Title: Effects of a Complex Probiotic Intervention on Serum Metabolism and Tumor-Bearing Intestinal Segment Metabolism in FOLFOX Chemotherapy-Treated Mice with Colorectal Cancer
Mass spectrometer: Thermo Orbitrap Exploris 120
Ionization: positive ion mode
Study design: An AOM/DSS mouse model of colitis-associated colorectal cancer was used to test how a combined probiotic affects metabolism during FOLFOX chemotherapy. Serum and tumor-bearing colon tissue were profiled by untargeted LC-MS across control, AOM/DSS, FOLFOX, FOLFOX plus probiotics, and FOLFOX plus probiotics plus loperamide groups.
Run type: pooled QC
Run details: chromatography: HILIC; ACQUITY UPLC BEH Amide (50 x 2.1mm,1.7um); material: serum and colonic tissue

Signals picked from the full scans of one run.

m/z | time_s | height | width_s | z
270.978 | 199 | 7.0e5 | 5 | -
628.888 | 199 | 6.6e5 | 5 | -
660.964 | 199 | 6.6e5 | 3 | -
544.906 | 199 | 6.2e5 | 8 | -
810.917 | 199 | 6.1e5 | 2 | -
566.889 | 199 | 5.9e5 | 7 | -
788.935 | 199 | 5.4e5 | 3 | -
812.898 | 199 | 5.2e5 | 2 | -
172.979 | 199 | 4.8e5 | 3 | -
448.978 | 199 | 4.8e5 | 3 | -
90.976 | 199 | 4.4e5 | 4 | -
378.921 | 199 | 4.3e5 | 5 | -
708.913 | 199 | 3.8e5 | 4 | -
393.034 | 199 | 3.7e5 | 3 | -
734.852 | 199 | 3.6e5 | 7 | -
750.898 | 199 | 3.6e5 | 3 | -
228.022 | 199 | 3.6e5 | 3 | -
390.936 | 199 | 3.4e5 | 3 | -
272.957 | 199 | 2.8e5 | 5 | -
684.925 | 199 | 2.7e5 | 3 | -
504.053 | 200 | 3.6e6 | 3 | -
404.001 | 200 | 3.0e6 | 3 | -
158.030 | 200 | 3.0e6 | 3 | -
528.014 | 200 | 2.9e6 | 3 | -
387.969 | 200 | 2.7e6 | 4 | -
155.056 | 200 | 2.1e6 | 3 | -
610.017 | 200 | 2.0e6 | 3 | -
586.056 | 200 | 1.7e6 | 3 | -
551.975 | 200 | 1.7e6 | 3 | -
469.972 | 200 | 1.6e6 | 3 | -
177.037 | 200 | 1.6e6 | 3 | -
369.085 | 200 | 1.5e6 | 2 | -
435.056 | 200 | 1.4e6 | 2 | -
633.978 | 200 | 1.3e6 | 3 | -
529.993 | 200 | 1.2e6 | 3 | -
692.020 | 200 | 1.1e6 | 3 | -
447.990 | 200 | 1.1e6 | 3 | -
192.014 | 200 | 8.3e5 | 3 | -
486.004 | 200 | 8.1e5 | 2 | -
531.972 | 200 | 5.5e5 | 3 | -
613.975 | 200 | 4.9e5 | 2 | -
172.030 | 200 | 4.6e5 | 3 | -
555.933 | 200 | 3.8e5 | 3 | -
280.026 | 200 | 3.8e5 | 3 | -
575.936 | 200 | 3.6e5 | 3 | -
418.989 | 200 | 2.6e5 | 3 | -
271.973 | 200 | 2.4e5 | 3 | -
133.074 | 201 | 3.0e6 | 4 | -
328.035 | 201 | 1.5e6 | 3 | -
144.985 | 201 | 1.2e6 | 5 | -
246.032 | 201 | 1.2e6 | 3 | -
449.969 | 201 | 1.1e6 | 4 | -
317.080 | 201 | 1.0e6 | 3 | -
493.933 | 201 | 7.9e5 | 4 | -
365.987 | 201 | 6.6e5 | 4 | -
471.951 | 201 | 5.8e5 | 5 | -
533.951 | 201 | 5.8e5 | 5 | -
509.964 | 201 | 5.7e5 | 3 | -
268.014 | 201 | 5.6e5 | 3 | -
317.924 | 201 | 5.0e5 | 7 | -
511.970 | 201 | 4.9e5 | 5 | -
427.963 | 201 | 4.8e5 | 4 | -
595.952 | 201 | 4.3e5 | 5 | -
198.022 | 201 | 4.1e5 | 3 | -
137.045 | 201 | 4.1e5 | 4 | -
617.933 | 201 | 3.4e5 | 3 | -
509.990 | 201 | 2.9e5 | 3 | -
135.003 | 201 | 2.8e5 | 4 | -
210.956 | 201 | 3.0e6 | 7 | -
294.938 | 201 | 5.3e5 | 9 | -
573.969 | 201 | 3.0e5 | 5 | -
679.934 | 201 | 2.8e5 | 4 | -
104.995 | 202 | 2.4e6 | 3 | -
318.900 | 202 | 2.0e6 | 7 | -
400.903 | 202 | 1.9e6 | 9 | -
103.038 | 202 | 1.1e6 | 3 | -
484.885 | 202 | 8.4e5 | 8 | -
462.902 | 202 | 8.4e5 | 9 | -
309.986 | 202 | 7.8e5 | 6 | -
296.918 | 202 | 7.3e5 | 6 | -
351.996 | 202 | 5.8e5 | 7 | -
329.007 | 202 | 5.7e5 | 10 | -
344.984 | 202 | 3.7e5 | 9 | -
426.987 | 202 | 3.3e5 | 9 | -
422.885 | 203 | 3.1e6 | 9 | 1
118.061 | 203 | 1.8e6 | 8 | -
654.829 | 203 | 1.6e6 | 5 | 1
462.878 | 203 | 9.3e5 | 6 | -
528.849 | 203 | 9.2e5 | 6 | -
822.793 | 203 | 7.4e5 | 4 | -
652.849 | 203 | 7.2e5 | 5 | -
524.904 | 203 | 6.9e5 | 5 | -
544.881 | 203 | 5.5e5 | 7 | -
694.847 | 203 | 5.4e5 | 3 | -
568.867 | 203 | 5.3e5 | 8 | -
610.855 | 203 | 5.1e5 | 6 | -
674.832 | 203 | 5.0e5 | 4 | -
552.811 | 203 | 5.0e5 | 7 | -
252.928 | 203 | 4.9e5 | 6 | -
568.842 | 203 | 4.5e5 | 4 | -
262.982 | 203 | 4.0e5 | 11 | -
782.774 | 203 | 3.9e5 | 5 | -
391.989 | 203 | 3.5e5 | 5 | -
411.010 | 203 | 3.3e5 | 9 | -
990.756 | 203 | 3.3e5 | 4 | -
880.835 | 203 | 3.0e5 | 5 | -
295.934 | 203 | 2.4e5 | 10 | -
796.852 | 203 | 2.4e5 | 5 | -
380.874 | 203 | 3.5e6 | 6 | -
402.882 | 203 | 2.3e6 | 6 | -
486.864 | 203 | 1.9e6 | 5 | -
570.847 | 203 | 1.9e6 | 5 | 1
446.846 | 203 | 1.8e6 | 6 | -
266.098 | 203 | 1.5e6 | 3 | -
526.883 | 203 | 1.5e6 | 5 | -
632.847 | 203 | 1.4e6 | 5 | 1
548.865 | 203 | 1.3e6 | 5 | -
464.882 | 203 | 1.2e6 | 5 | -
716.829 | 203 | 1.0e6 | 5 | -
508.846 | 203 | 1.0e6 | 5 | -
592.829 | 203 | 1.0e6 | 5 | -
546.886 | 203 | 9.9e5 | 5 | -
676.811 | 203 | 8.5e5 | 5 | -
630.867 | 203 | 7.4e5 | 6 | -
968.776 | 203 | 6.9e5 | 4 | -
486.839 | 203 | 6.9e5 | 5 | -
125.021 | 203 | 6.9e5 | 3 | -
290.884 | 203 | 6.8e5 | 10 | -
738.811 | 203 | 6.7e5 | 5 | -
800.810 | 203 | 6.6e5 | 5 | -
614.811 | 203 | 6.1e5 | 5 | -
208.938 | 203 | 5.7e5 | 9 | -
698.794 | 203 | 5.6e5 | 5 | -
356.856 | 203 | 5.6e5 | 5 | -
906.774 | 203 | 5.5e5 | 4 | -
375.958 | 203 | 5.3e5 | 6 | -
590.849 | 203 | 4.9e5 | 8 | -
650.871 | 203 | 4.3e5 | 8 | -
736.832 | 203 | 3.7e5 | 5 | -
608.886 | 203 | 3.5e5 | 3 | -
692.867 | 203 | 3.3e5 | 5 | -
760.794 | 203 | 3.1e5 | 4 | -
966.797 | 203 | 3.0e5 | 4 | -
415.950 | 203 | 3.0e5 | 3 | -
820.814 | 203 | 2.8e5 | 4 | -
1050.781 | 203 | 2.5e5 | 4 | -
583.941 | 203 | 2.4e5 | 5 | -
424.864 | 204 | 2.0e6 | 6 | -
1052.757 | 204 | 6.5e5 | 3 | -
530.828 | 204 | 5.8e5 | 6 | -
506.867 | 204 | 5.7e5 | 8 | -
884.792 | 204 | 5.3e5 | 5 | -
247.004 | 204 | 4.8e5 | 14 | -
358.892 | 204 | 4.5e5 | 4 | -
798.831 | 204 | 4.4e5 | 4 | -
778.827 | 204 | 4.3e5 | 4 | -
359.888 | 204 | 4.0e5 | 5 | -
332.895 | 204 | 3.8e5 | 13 | -
882.815 | 204 | 3.6e5 | 5 | -
758.815 | 204 | 3.4e5 | 4 | -
928.756 | 204 | 3.0e5 | 4 | -
203.139 | 205 | 1.3e6 | 3 | -
319.895 | 205 | 9.4e5 | 9 | -
250.892 | 205 | 7.0e5 | 11 | -
380.900 | 205 | 5.0e5 | 7 | -
714.849 | 205 | 3.8e5 | 5 | -
1136.739 | 205 | 3.8e5 | 4 | -
425.860 | 205 | 3.1e5 | 5 | -
335.999 | 205 | 7.2e5 | 2 | -
341.885 | 205 | 2.6e5 | 5 | -
210.133 | 206 | 6.4e5 | 10 | -
260.196 | 207 | 4.1e5 | 5 | -
267.107 | 207 | 2.6e5 | 9 | -
144.102 | 207 | 2.1e6 | 4 | -
187.108 | 207 | 2.0e6 | 3 | -
288.203 | 207 | 1.9e6 | 3 | 1
331.932 | 207 | 1.9e6 | 3 | -
265.960 | 207 | 1.4e6 | 3 | -
274.187 | 207 | 1.2e6 | 3 | -
204.123 | 207 | 1.1e6 | 13 | 1
116.082 | 207 | 1.1e6 | 7 | -
227.114 | 207 | 1.1e6 | 8 | 1
307.970 | 207 | 1.1e6 | 3 | -
347.963 | 207 | 1.0e6 | 3 | -
371.924 | 207 | 9.7e5 | 3 | -
246.156 | 207 | 9.7e5 | 9 | 1
437.896 | 207 | 7.5e5 | 3 | -
160.133 | 207 | 6.2e5 | 7 | -
413.935 | 207 | 6.0e5 | 3 | -
453.927 | 207 | 4.5e5 | 3 | -
415.914 | 207 | 3.6e5 | 3 | -
539.914 | 207 | 3.5e5 | 3 | -
159.996 | 207 | 3.5e5 | 3 | -
303.203 | 207 | 3.5e5 | 3 | -
389.974 | 207 | 3.3e5 | 3 | -
270.142 | 207 | 3.0e5 | 3 | -
477.889 | 207 | 3.0e5 | 3 | -
519.899 | 207 | 2.6e5 | 3 | -
645.879 | 207 | 2.6e5 | 3 | -
225.967 | 207 | 2.5e5 | 3 | -
